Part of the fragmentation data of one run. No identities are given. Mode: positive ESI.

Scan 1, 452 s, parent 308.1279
"123.0386","3"; "137.1438","4"; "147.1154","4";
"194.0568","4"; "223.0647","4"; "229.0881","7";
"238.0826","4"; "251.0619","7"; "254.0788","12";
"255.1000","4"; "257.0638","4"; "258.0795","4";
"266.0807","10"; "275.0765","10"; "277.1607","4";
"290.1204","7"; "306.2564","4"; "308.1296","100"

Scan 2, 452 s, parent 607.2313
"81.0305","5"; "159.0419","4"; "228.0720","4";
"245.0703","4"; "252.0565","4"; "281.0765","17";
"283.2221","4"; "308.1280","4"; "324.1175","8";
"345.2410","13"; "346.2453","13"; "349.1397","100";
"350.1457","30"; "386.1115","6"; "463.1141","4";
"491.1373","4"; "605.2939","4"; "605.3765","4"

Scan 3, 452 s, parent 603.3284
"81.0285","18"; "120.0780","8"; "125.0574","13";
"229.0848","7"; "243.1722","44"; "281.0773","23";
"324.1265","8"; "344.2609","10"; "345.2393","88";
"346.2446","20"; "349.1416","100"; "350.1450","10";
"379.2794","8"; "579.0981","6"; "600.4238","18";
"601.2385","8"; "601.3180","8"; "601.4203","7"

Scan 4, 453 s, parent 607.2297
"243.1688","5"; "249.1529","4"; "281.0746","16";
"306.1831","4"; "340.1541","7"; "345.2340","11";
"346.2455","7"; "349.1401","100"; "350.1419","34";
"351.1460","8"; "362.2696","4"; "379.2774","7";
"395.3862","5"; "408.3605","6"; "491.1426","4";
"543.1360","5"; "605.2238","4"; "605.2929","13"

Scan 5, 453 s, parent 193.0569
"114.0212","38"; "128.0617","22"; "129.0671","32";
"133.0415","37"; "134.0209","42"; "135.0408","52";
"147.9569","36"; "155.0867","30"; "159.0403","26";
"161.0342","61"; "169.0645","26"; "170.0410","95";
"171.1020","30"; "179.0429","100"; "180.0493","36";
"181.0664","33"; "187.0641","90"; "193.0538","94"

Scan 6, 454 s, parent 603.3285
"125.0557","24"; "183.0993","16"; "229.0851","17";
"243.1707","45"; "281.0513","17"; "281.0856","10";
"281.1385","11"; "327.1590","21"; "344.2565","100";
"345.2405","86"; "345.2744","29"; "346.2502","23";
"349.1427","95"; "350.1394","13"; "377.2312","10";
"491.1451","9"; "508.3489","13"; "600.4121","41"

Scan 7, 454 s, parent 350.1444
"135.1170","7"; "153.0709","6"; "181.0879","7";
"230.9944","6"; "233.1940","11"; "251.0912","6";
"255.0307","7"; "259.0990","6"; "305.1355","7";
"309.0724","6"; "311.0674","6"; "321.1100","9";
"333.1134","6"; "335.0903","7"; "337.0708","11";
"338.0807","13"; "348.2296","6"; "350.1443","100"

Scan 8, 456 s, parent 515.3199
"82.0728","2"; "111.1189","2"; "149.0064","2";
"151.1413","2"; "220.9756","2"; "229.0846","5";
"254.9624","2"; "259.0974","13"; "296.0724","2";
"319.1563","2"; "339.2892","2"; "340.2807","2";
"374.1575","2"; "454.3274","2"; "467.1776","2";
"511.0250","2"; "513.2253","2"; "515.3199","100"

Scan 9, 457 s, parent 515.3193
"165.0859","2"; "177.0750","2"; "203.0471","2";
"229.0878","2"; "259.0973","16"; "260.0916","3";
"327.2899","2"; "341.3004","2"; "359.1124","2";
"400.1143","2"; "410.1680","2"; "440.1725","2";
"512.3226","3"; "512.8093","3"; "513.2512","2";
"513.3087","4"; "513.3400","3"; "515.3190","100"

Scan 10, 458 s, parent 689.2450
"335.2572","10"; "427.1761","10"; "455.1667","21";
"483.1690","16"; "501.1646","11"; "510.1591","10";
"527.1605","19"; "537.1808","11"; "539.1870","17";
"602.2335","19"; "604.2311","10"; "615.2022","27";
"616.2097","24"; "643.2056","100"; "644.2062","43";
"645.2141","32"; "646.2023","19"; "689.2461","16"

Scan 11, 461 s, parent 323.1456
"153.0697","9"; "183.0795","15"; "185.0612","15";
"211.0778","8"; "220.9464","8"; "227.0673","18";
"229.0536","10"; "239.0675","16"; "255.0677","8";
"259.1006","19"; "281.0753","89"; "282.0890","16";
"293.0239","9"; "294.0762","17"; "297.0701","9";
"299.0881","36"; "321.2444","9"; "323.1489","100"

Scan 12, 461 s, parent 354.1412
"123.0405","15"; "123.0799","16"; "125.0309","15";
"150.9878","16"; "187.0579","17"; "201.0552","15";
"201.1235","19"; "220.0932","15"; "228.9720","19";
"242.0212","19"; "269.1391","24"; "285.0674","20";
"292.2486","17"; "331.1726","16"; "335.1264","33";
"349.0612","100"; "350.0923","18"; "352.3398","16"

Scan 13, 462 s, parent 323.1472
"155.0842","10"; "169.1027","11"; "173.0572","8";
"183.0784","28"; "227.0710","17"; "239.0669","14";
"241.0503","17"; "243.0661","9"; "255.0623","18";
"259.0959","14"; "271.0968","13"; "281.0777","96";
"282.0829","26"; "290.0774","17"; "294.0744","28";
"297.1114","26"; "299.0967","12"; "323.1474","100"

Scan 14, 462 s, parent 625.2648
"193.1273","25"; "212.9147","28"; "229.9220","24";
"235.0940","24"; "272.0589","26"; "413.9812","31";
"447.2095","29"; "474.1050","28"; "514.1693","30";
"565.2357","35"; "591.2219","26"; "595.2395","30";
"607.2563","35"; "608.2535","27"; "622.0344","100";
"623.2498","34"; "623.3044","48"; "625.2690","75"

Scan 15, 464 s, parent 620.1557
"334.1053","6"; "362.0987","12"; "374.1020","5";
"400.1194","5"; "440.0756","7"; "455.0972","13";
"456.1048","9"; "472.1014","63"; "473.0996","21";
"482.0908","5"; "483.0910","5"; "500.0989","16";
"501.1003","8"; "575.1539","12"; "576.1586","7";
"592.1595","28"; "593.1675","10"; "620.1567","100"

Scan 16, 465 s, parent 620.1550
"313.0702","5"; "361.1931","6"; "362.1012","17";
"363.1042","6"; "430.0916","5"; "440.0747","10";
"441.0711","9"; "456.1109","7"; "472.1013","67";
"473.1050","22"; "474.1043","6"; "500.0907","9";
"501.0999","7"; "575.1631","9"; "576.1642","6";
"592.1561","26"; "593.1612","9"; "620.1557","100"

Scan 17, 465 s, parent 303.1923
"123.0793","11"; "123.1199","12"; "135.0749","9";
"187.0092","10"; "189.1271","10"; "192.0412","12";
"203.1754","13"; "227.1353","14"; "229.0907","11";
"235.0933","14"; "243.1628","12"; "244.0601","12";
"263.1266","16"; "266.0455","12"; "281.0742","35";
"290.0812","80"; "301.1439","25"; "303.1946","100"

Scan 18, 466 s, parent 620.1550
"259.0939","11"; "290.0700","11"; "294.0858","11";
"297.0832","12"; "363.1936","18"; "364.2493","11";
"388.0820","11"; "395.1745","11"; "440.0759","12";
"455.1057","17"; "456.0952","25"; "472.1007","93";
"482.0889","14"; "501.1015","21"; "575.1647","20";
"592.1908","20"; "593.1798","15"; "620.1544","100"

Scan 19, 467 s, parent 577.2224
"81.0325","13"; "105.0682","7"; "163.1465","8";
"181.0837","7"; "249.1079","6"; "251.0616","7";
"265.1097","10"; "319.2274","8"; "331.0520","12";
"339.1593","7"; "345.2395","9"; "346.2425","16";
"349.1426","100"; "350.0697","8"; "350.1440","56";
"429.1519","6"; "475.2071","9"; "575.3613","7"

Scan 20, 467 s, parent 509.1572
"173.0193","7"; "189.0129","6"; "251.0670","65";
"252.0790","16"; "259.0973","10"; "265.0840","11";
"267.1097","7"; "269.0794","12"; "281.0783","100";
"282.0785","13"; "299.0940","23"; "339.2827","11";
"340.2903","6"; "354.1065","6"; "401.1145","17";
"506.3469","7"; "507.1786","18"; "507.3507","6"

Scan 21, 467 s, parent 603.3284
"81.0302","14"; "125.0564","12"; "221.1554","19";
"222.1568","7"; "229.0905","7"; "243.1772","12";
"281.0761","11"; "299.0837","8"; "331.1860","7";
"345.2408","78"; "346.2445","21"; "347.2411","8";
"349.1406","100"; "350.1484","15"; "361.0594","6";
"583.4133","6"; "600.4183","20"; "601.4162","24"

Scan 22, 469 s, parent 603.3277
"81.0307","21"; "121.0995","6"; "125.0572","11";
"149.0233","5"; "221.1585","6"; "222.1556","5";
"243.1716","32"; "281.0783","14"; "343.2311","7";
"345.2410","64"; "346.2429","11"; "347.2535","7";
"349.1414","100"; "350.1450","6"; "367.1535","6";
"599.4117","8"; "600.4111","20"; "601.4281","13"

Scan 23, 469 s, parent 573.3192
"125.0558","19"; "163.1511","11"; "183.0977","12";
"229.0860","23"; "259.1653","11"; "291.1635","11";
"327.1528","16"; "329.2430","16"; "332.9956","10";
"345.2388","88"; "346.2445","43"; "349.0759","12";
"349.1399","100"; "350.1423","14"; "378.0390","11";
"411.2475","10"; "433.1270","12"; "465.2515","15"

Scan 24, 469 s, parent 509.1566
"177.0197","14"; "231.0615","6"; "233.0835","18";
"249.1117","6"; "251.0683","53"; "252.0736","12";
"265.0851","11"; "269.0797","17"; "270.0862","6";
"281.0766","100"; "282.0822","21"; "299.0864","34";
"300.0966","7"; "339.2882","21"; "453.1942","13";
"454.1989","6"; "486.7564","6"; "507.1652","7"

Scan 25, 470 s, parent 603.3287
"123.0820","7"; "125.0583","11"; "220.1075","6";
"221.1550","12"; "222.1552","8"; "243.1733","25";
"259.0999","9"; "281.0794","11"; "345.2409","63";
"346.2436","22"; "349.1415","100"; "350.1442","15";
"379.1175","8"; "491.1427","9"; "573.1505","6";
"600.3627","6"; "600.4078","18"; "601.3439","8"

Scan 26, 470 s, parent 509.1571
"177.0187","4"; "231.0647","10"; "251.0670","41";
"265.0861","13"; "267.1061","7"; "269.0821","10";
"280.1244","4"; "281.0783","100"; "281.1332","4";
"282.0818","13"; "283.0848","4"; "299.0944","4";
"401.1188","4"; "453.1905","6"; "462.9681","4";
"465.3264","16"; "466.3344","19"; "507.3094","7"

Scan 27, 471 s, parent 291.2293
"113.1315","6"; "158.0430","7"; "158.9580","7";
"185.0597","6"; "201.0535","5"; "229.0869","9";
"251.0689","100"; "252.0699","17"; "257.0489","6";
"261.0362","6"; "265.0583","7"; "266.0684","26";
"269.0877","17"; "269.9714","6"; "275.0806","6";
"280.0580","7"; "281.0747","16"; "291.2306","71"

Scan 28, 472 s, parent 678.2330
"203.0360","12"; "216.0678","14"; "219.0672","31";
"244.0579","18"; "272.0539","13"; "273.0593","28";
"274.0674","25"; "282.1148","10"; "292.0905","16";
"310.1008","52"; "311.1065","15"; "320.0970","16";
"338.1020","45"; "339.0958","12"; "349.1404","74";
"350.1490","29"; "676.2208","22"; "678.2341","100"

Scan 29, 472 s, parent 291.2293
"106.0251","5"; "134.0196","11"; "146.8728","6";
"147.0796","5"; "211.0736","5"; "221.0606","6";
"229.0868","9"; "251.0672","100"; "252.0728","17";
"259.9803","5"; "267.0630","7"; "267.0978","6";
"267.1561","5"; "269.0413","7"; "269.0844","15";
"275.0807","13"; "286.0468","7"; "291.2297","25"

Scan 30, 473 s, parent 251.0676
"81.0695","5"; "83.0911","5"; "110.1496","4";
"111.0791","4"; "120.0450","5"; "137.0511","4";
"137.0967","6"; "164.9965","8"; "174.1044","4";
"175.1155","6"; "207.0704","7"; "213.2581","2";
"215.1744","2"; "238.0903","5"; "238.1448","8";
"251.0688","100"

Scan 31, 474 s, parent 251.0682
"114.0578","11"; "137.0822","8"; "145.1032","8";
"159.0618","8"; "163.9601","7"; "167.0298","11";
"167.9993","7"; "193.0683","7"; "194.9980","12";
"195.0645","16"; "196.1087","9"; "211.0807","11";
"212.0063","9"; "229.0475","8"; "235.1346","9";
"235.1584","9"; "249.1572","9"; "251.0701","100"

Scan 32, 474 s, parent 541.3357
"114.1028","4"; "177.0030","3"; "182.0892","3";
"259.0945","5"; "272.0567","4"; "281.0175","4";
"281.0797","93"; "281.1439","5"; "282.0813","12";
"284.0394","3"; "299.0891","15"; "541.3343","100"

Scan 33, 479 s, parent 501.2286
"118.9177","6"; "136.9302","9"; "154.9425","15";
"164.9605","18"; "182.9739","24"; "200.9809","17";
"218.9927","18"; "220.9914","9"; "229.0827","7";
"245.1208","8"; "257.0104","10"; "259.0971","12";
"319.1931","14"; "337.2040","10"; "455.1728","7";
"473.1999","23"; "483.2139","9"; "501.2314","100"

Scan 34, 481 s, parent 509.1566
"124.9369","7"; "170.9788","21"; "216.9855","9";
"227.0051","9"; "245.0176","4"; "251.0687","15";
"252.0715","3"; "263.0268","4"; "281.0772","37";
"282.0821","7"; "299.0924","7"; "461.2019","13";
"507.2462","100"; "507.3262","51"

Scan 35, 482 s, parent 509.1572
"124.9369","4"; "160.9565","3"; "170.9798","25";
"216.9852","3"; "251.0694","11"; "252.0688","6";
"259.0978","5"; "269.0802","4"; "281.0803","30";
"299.0897","6"; "337.2832","6"; "421.2181","3";
"461.2021","7"; "507.2466","100"; "507.3298","58"

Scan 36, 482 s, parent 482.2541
"81.0710","6"; "95.0836","8"; "97.1016","4";
"109.0991","5"; "148.9974","100"; "164.9607","5";
"167.0083","6"; "183.0401","5"; "223.0340","8";
"251.0735","15"; "252.0696","5"; "269.0761","5";
"337.2021","5"; "337.2732","86"; "338.2758","20";
"339.2769","6"; "473.2007","4"; "479.3215","5"

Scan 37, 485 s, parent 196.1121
"95.0824","31"; "112.9920","26"; "121.1027","30";
"131.0047","62"; "133.0413","36"; "134.0210","37";
"142.0287","25"; "143.0245","48"; "149.0114","98";
"152.0310","100"; "161.0342","36"; "164.0384","39";
"167.0246","58"; "170.0450","43"; "179.0464","79";
"182.0490","62"; "194.1247","24"; "196.1133","49"

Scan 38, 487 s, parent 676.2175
"203.0354","6"; "219.0678","6"; "283.0475","6";
"284.0550","7"; "296.0915","5"; "310.1067","6";
"324.0838","5"; "338.1020","20"; "339.1127","15";
"346.2738","15"; "347.2758","10"; "349.1437","27";
"350.1417","7"; "363.1393","6"; "374.1050","7";
"376.1561","18"; "404.1665","7"; "676.2174","100"

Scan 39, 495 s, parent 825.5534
"177.1161","1"; "183.0435","1"; "337.2075","3";
"363.2884","2"; "431.0985","1"; "455.1931","2";
"465.2741","2"; "476.0659","1"; "485.2646","2";
"501.2271","4"; "503.2429","1"; "507.2463","5";
"593.2277","1"; "636.4274","1"; "801.4311","1";
"821.4721","1"; "822.2399","1"; "825.5558","100"

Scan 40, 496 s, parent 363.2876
"77.0400","10"; "136.9284","9"; "138.0301","12";
"172.9565","7"; "175.0416","17"; "182.9724","8";
"199.0518","7"; "213.0640","8"; "229.0869","23";
"243.1262","8"; "247.1668","8"; "259.1700","7";
"260.1848","9"; "339.1039","7"; "347.2518","7";
"361.2321","11"; "361.2868","8"; "363.2875","100"

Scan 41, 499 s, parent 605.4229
"125.0567","2"; "147.1151","1"; "153.9963","1";
"193.0836","1"; "203.1785","2"; "229.0539","1";
"243.1721","4"; "259.0968","1"; "281.0795","3";
"345.2398","7"; "346.2416","2"; "349.1408","22";
"350.1432","4"; "364.1769","1"; "368.1589","1";
"369.1145","1"; "491.1512","1"; "605.4231","100"

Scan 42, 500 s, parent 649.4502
"81.0674","4"; "125.0621","4"; "139.0047","4";
"191.0306","4"; "194.0827","5"; "225.0616","4";
"238.1482","4"; "242.0861","4"; "312.1903","4";
"327.1334","4"; "383.1234","5"; "384.6835","4";
"388.7106","4"; "404.1926","4"; "448.2134","4";
"501.2592","4"; "646.2424","4"; "649.4514","100"

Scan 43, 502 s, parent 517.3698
"119.0894","4"; "195.0025","4"; "214.1298","4";
"217.0421","8"; "229.0468","5"; "259.0954","34";
"259.1394","5"; "260.0984","6"; "281.0588","5";
"379.2737","4"; "390.2191","4"; "393.0453","4";
"473.2959","7"; "477.3278","4"; "483.0910","4";
"487.5851","4"; "515.3282","12"; "517.3672","100"

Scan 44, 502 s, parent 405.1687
"121.1018","4"; "151.0739","6"; "176.0510","4";
"177.0193","18"; "177.0506","9"; "204.0433","4";
"213.0921","8"; "219.0642","100"; "220.0718","11";
"334.1099","5"; "335.1219","5"; "374.1019","3";
"403.1864","4"; "405.1690","68"

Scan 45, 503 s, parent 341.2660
"116.0761","13"; "119.0882","16"; "123.1168","17";
"153.0495","15"; "157.1025","16"; "165.0834","12";
"188.0816","13"; "209.0784","12"; "221.0874","18";
"237.1782","13"; "251.0673","12"; "284.0879","13";
"307.1748","12"; "311.0775","13"; "321.9811","19";
"339.1131","39"; "339.2569","13"; "341.2646","100"

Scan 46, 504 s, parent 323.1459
"183.0767","18"; "210.0766","13"; "211.0811","14";
"213.0537","29"; "215.0689","22"; "229.0494","21";
"239.0718","30"; "241.0459","27"; "255.0625","27";
"263.0730","19"; "271.0916","18"; "281.0749","83";
"282.0786","29"; "285.1118","13"; "290.0805","22";
"291.1851","14"; "297.1112","39"; "323.1494","100"

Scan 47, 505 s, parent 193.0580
"100.9671","29"; "112.9874","21"; "134.0212","43";
"135.0442","100"; "136.0459","28"; "137.9656","31";
"139.0376","29"; "149.0118","19"; "152.0304","20";
"153.1245","33"; "154.0755","22"; "155.0859","54";
"157.0987","29"; "161.0359","46"; "170.9028","21";
"178.0616","32"; "182.0223","34"; "190.0596","43"

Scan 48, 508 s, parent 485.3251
"133.1040","7"; "187.0349","46"; "229.0858","12";
"230.0867","7"; "242.0866","6"; "243.1010","9";
"258.2268","6"; "259.0964","29"; "260.1003","8";
"301.1117","6"; "303.1943","6"; "321.2785","21";
"322.2791","7"; "337.2675","7"; "371.0922","7";
"373.7077","6"; "483.3448","7"; "485.3276","100"

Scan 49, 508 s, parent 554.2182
"163.0356","5"; "163.1531","6"; "183.0789","5";
"193.0792","5"; "233.0956","6"; "255.0465","6";
"259.1022","7"; "267.0512","6"; "284.0516","6";
"309.0559","6"; "310.0668","7"; "310.1032","34";
"311.1110","12"; "328.1436","8"; "329.2071","13";
"338.1044","46"; "339.1046","17"; "554.2170","100"

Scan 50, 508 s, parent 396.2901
"121.0642","100"; "122.0706","20"; "131.0476","17";
"132.9778","18"; "138.0889","49"; "139.0197","18";
"149.1253","19"; "167.0763","19"; "229.1180","19";
"233.1573","19"; "272.0720","44"; "281.0763","48";
"343.2716","21"; "349.0629","21"; "385.1864","17";
"386.1056","55"; "393.2229","17"; "396.2928","92"

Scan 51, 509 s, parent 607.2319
"244.1742","4"; "259.0984","4"; "262.1859","3";
"281.0771","8"; "290.0880","3"; "345.2391","11";
"346.2449","10"; "349.1407","100"; "350.1450","19";
"351.1523","4"; "363.2901","5"; "371.1043","5";
"380.1344","5"; "413.0884","3"; "446.2021","4";
"457.0976","3"; "604.3101","3"; "605.3749","4"

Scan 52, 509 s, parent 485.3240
"93.0713","11"; "112.0513","11"; "148.0421","12";
"187.0392","49"; "213.0425","11"; "229.0522","17";
"229.0921","17"; "239.1862","10"; "243.0974","17";
"245.1171","13"; "259.0970","100"; "287.2177","10";
"295.2475","11"; "321.2746","43"; "354.2113","15";
"371.0113","13"; "483.2600","13"; "485.3263","86"

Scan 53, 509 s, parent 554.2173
"136.0519","8"; "139.0069","9"; "193.1242","7";
"221.1571","8"; "267.0510","14"; "309.0582","9";
"310.1036","37"; "311.1459","10"; "327.1589","8";
"338.0992","34"; "342.1409","7"; "345.0616","18";
"394.1771","7"; "399.1505","8"; "432.2206","8";
"463.1866","7"; "551.2449","7"; "554.2200","100"

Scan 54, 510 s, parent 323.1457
"119.0661","9"; "195.8812","8"; "209.0567","9";
"213.0505","8"; "215.0362","8"; "229.0850","8";
"239.0673","27"; "241.0438","13"; "255.0618","19";
"265.0975","10"; "266.0650","12"; "281.0781","79";
"282.0822","44"; "299.0868","19"; "300.0851","10";
"312.0913","9"; "321.1454","11"; "323.1470","100"

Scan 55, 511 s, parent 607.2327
"244.1760","7"; "272.0677","7"; "275.0748","4";
"281.0737","6"; "309.1905","4"; "345.2386","27";
"346.2405","12"; "349.1397","100"; "350.1443","21";
"351.1468","5"; "351.2418","5"; "367.0829","4";
"386.1168","4"; "429.1929","4"; "446.2152","4";
"476.2099","4"; "500.1122","4"; "605.2657","9"

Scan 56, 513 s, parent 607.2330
"121.1032","3"; "125.0586","5"; "189.1632","3";
"213.0522","4"; "229.0775","4"; "233.1036","3";
"288.0088","3"; "337.1048","3"; "345.2467","10";
"346.2389","6"; "349.1417","100"; "350.1439","23";
"363.2889","4"; "415.1918","3"; "491.1364","8";
"539.3080","3"; "545.3270","3"; "605.2402","8"

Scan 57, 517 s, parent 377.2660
"112.0880","3"; "133.1050","3"; "173.0586","3";
"183.0632","3"; "212.0716","8"; "217.0513","3";
"224.0296","5"; "226.1220","4"; "229.1627","3";
"234.0530","3"; "253.7705","3"; "254.0786","14";
"255.0913","4"; "271.0898","5"; "296.1194","3";
"313.1390","4"; "367.1359","3"; "377.2681","100"

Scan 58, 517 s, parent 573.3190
"81.0301","38"; "105.0678","12"; "113.0566","12";
"119.0852","12"; "125.0548","17"; "228.1215","12";
"243.1711","16"; "251.0657","15"; "327.1487","14";
"345.2500","50"; "346.2413","15"; "347.2222","13";
"349.1423","100"; "367.1530","22"; "440.1098","13";
"463.2304","14"; "571.2646","33"; "571.3159","34"

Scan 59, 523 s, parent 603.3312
"81.0300","11"; "95.0883","5"; "125.0589","14";
"198.0907","5"; "243.1735","23"; "281.0787","13";
"283.1086","5"; "301.0714","7"; "317.2054","5";
"343.2257","7"; "345.2389","37"; "346.1061","5";
"346.2395","6"; "349.1403","100"; "350.1470","9";
"444.1859","6"; "461.2021","6"; "561.3295","5"

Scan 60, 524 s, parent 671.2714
"125.0601","21"; "229.0906","32"; "263.0511","16";
"314.2787","25"; "345.2452","37"; "349.1385","100";
"350.1548","19"; "439.1422","20"; "440.2079","17";
"441.1989","36"; "467.1788","17"; "469.1783","19";
"483.2488","25"; "597.2366","59"; "598.2444","54";
"668.3345","17"; "669.2881","25"; "671.2763","50"

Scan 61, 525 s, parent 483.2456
"124.9363","8"; "135.8993","6"; "164.9567","7";
"170.9789","7"; "198.9762","7"; "229.0455","14";
"229.0897","10"; "252.0740","9"; "256.0532","7";
"259.0953","15"; "321.2581","6"; "338.1708","6";
"370.0834","7"; "437.1995","25"; "438.2120","7";
"481.3249","11"; "481.3603","7"; "483.2477","100"

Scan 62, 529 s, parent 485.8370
"86.0959","100"; "189.0550","10"; "259.0969","17";
"263.0469","36"; "319.0751","7"; "319.1073","33";
"375.1747","38"; "376.1766","13"; "377.2511","7";
"415.2993","10"; "429.2966","16"; "431.2348","35";
"471.8445","22"; "472.3491","11"; "483.2473","23";
"483.3154","11"; "483.3521","18"; "485.8315","29"

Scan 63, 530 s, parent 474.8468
"86.0960","100"; "121.0993","7"; "165.0880","11";
"185.1611","6"; "199.1783","20"; "213.1569","9";
"227.1761","13"; "229.0844","11"; "245.1174","15";
"285.1893","8"; "291.2721","6"; "335.1866","7";
"351.2874","6"; "369.2939","11"; "418.2994","10";
"453.3448","8"; "473.2815","9"; "473.3267","7"

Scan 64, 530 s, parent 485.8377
"86.0960","66"; "148.9978","52"; "259.0981","64";
"263.0444","75"; "319.1093","54"; "337.1212","11";
"339.2909","12"; "375.1725","100"; "376.1758","25";
"415.8000","18"; "431.2366","96"; "432.2365","16";
"469.3318","10"; "472.3464","15"; "483.2431","28";
"483.3434","79"; "484.2559","12"; "485.8335","50"

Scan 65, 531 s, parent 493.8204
"231.0644","3"; "251.0757","3"; "265.0851","5";
"267.0996","3"; "339.1842","2"; "345.7279","2";
"366.7438","4"; "381.2383","2"; "394.7666","2";
"395.7762","2"; "419.1803","3"; "423.2819","4";
"428.2753","2"; "437.1956","3"; "479.8158","6";
"480.3253","2"; "491.3336","3"; "493.8199","100"

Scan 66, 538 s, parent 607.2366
"125.0546","7"; "346.2442","15"; "349.1415","100";
"350.1435","16"; "417.1734","9"; "460.0939","5";
"466.1432","5"; "471.3485","6"; "473.2395","5";
"487.2144","8"; "502.2265","5"; "545.2237","5";
"546.2789","6"; "547.2297","7"; "548.2360","6";
"575.8920","6"; "579.2616","7"; "605.2367","33"

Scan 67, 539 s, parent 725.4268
"120.0815","31"; "156.1770","9"; "168.1740","6";
"224.2369","92"; "225.2417","23"; "258.2277","6";
"265.0921","6"; "269.2564","13"; "279.2408","14";
"282.1121","12"; "397.3002","7"; "437.2893","7";
"471.3461","100"; "472.3507","22"; "570.2581","9";
"599.4985","18"; "600.5051","14"; "725.4335","54"

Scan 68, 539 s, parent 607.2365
"134.0634","7"; "158.1012","7"; "229.0854","6";
"347.2563","11"; "349.1423","100"; "350.1476","14";
"419.1821","9"; "431.1819","7"; "446.2049","9";
"450.2711","7"; "461.1992","8"; "475.2145","7";
"509.2460","7"; "519.2452","7"; "544.8433","7";
"545.2024","8"; "569.2585","11"; "605.2432","16"

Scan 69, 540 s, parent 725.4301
"120.0814","27"; "156.1723","19"; "183.0444","18";
"224.2370","93"; "237.0857","18"; "243.1521","26";
"299.0903","14"; "306.2753","22"; "339.2917","40";
"397.2900","26"; "403.1906","32"; "471.3489","85";
"479.3499","16"; "567.3124","16"; "570.2557","14";
"599.5041","73"; "600.5038","46"; "725.4239","100"

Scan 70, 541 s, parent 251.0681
"92.0466","7"; "123.0462","6"; "133.0624","8";
"164.9621","6"; "187.0293","5"; "195.0660","13";
"196.0621","6"; "203.0668","7"; "204.0975","6";
"215.0164","7"; "216.0154","9"; "220.1098","5";
"225.0314","6"; "228.0640","9"; "228.1006","5";
"238.9987","6"; "247.9322","5"; "251.0650","100"

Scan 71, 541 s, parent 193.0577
"135.0418","100"; "139.0537","43"; "142.0336","42";
"146.9789","18"; "147.0435","36"; "152.0306","58";
"156.0872","26"; "161.0344","77"; "175.1099","34";
"176.9579","33"; "182.0498","25"; "184.0568","42";
"185.0599","28"; "187.0607","39"; "193.0588","41"

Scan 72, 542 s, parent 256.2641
"116.1109","4"; "161.0550","5"; "177.0578","4";
"187.0757","4"; "201.0535","29"; "203.0368","8";
"205.0486","29"; "213.0580","5"; "215.1069","4";
"217.0508","14"; "226.0569","4"; "227.0718","31";
"229.0497","89"; "231.1048","4"; "241.0833","7";
"243.0661","12"; "244.0702","9"; "256.2639","100"

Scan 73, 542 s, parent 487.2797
"148.9980","14"; "189.0450","7"; "211.0718","6";
"229.0487","15"; "229.0854","20"; "259.1009","48";
"260.1040","9"; "339.3013","10"; "340.2949","6";
"345.2441","6"; "451.3403","7"; "468.3149","7";
"470.3704","6"; "485.1139","34"; "485.2821","12";
"485.3506","16"; "485.3791","12"; "487.2832","100"

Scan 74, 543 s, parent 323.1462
"129.0698","7"; "157.0667","7"; "158.0692","8";
"183.0789","11"; "203.0356","8"; "211.0761","13";
"213.0499","12"; "225.0932","8"; "227.0736","11";
"239.0387","9"; "239.0738","17"; "271.0948","11";
"280.1541","7"; "281.0778","100"; "285.1143","8";
"297.1133","23"; "299.0933","18"; "323.1487","75"

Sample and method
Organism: Citrus sinensis
MS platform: maXis 4G
Study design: Leaf tissue of sweet orange trees from orchards was profiled by untargeted metabolomics. Trees include huanglongbing (greening) affected trees and survivor trees with modest decline.
Preparation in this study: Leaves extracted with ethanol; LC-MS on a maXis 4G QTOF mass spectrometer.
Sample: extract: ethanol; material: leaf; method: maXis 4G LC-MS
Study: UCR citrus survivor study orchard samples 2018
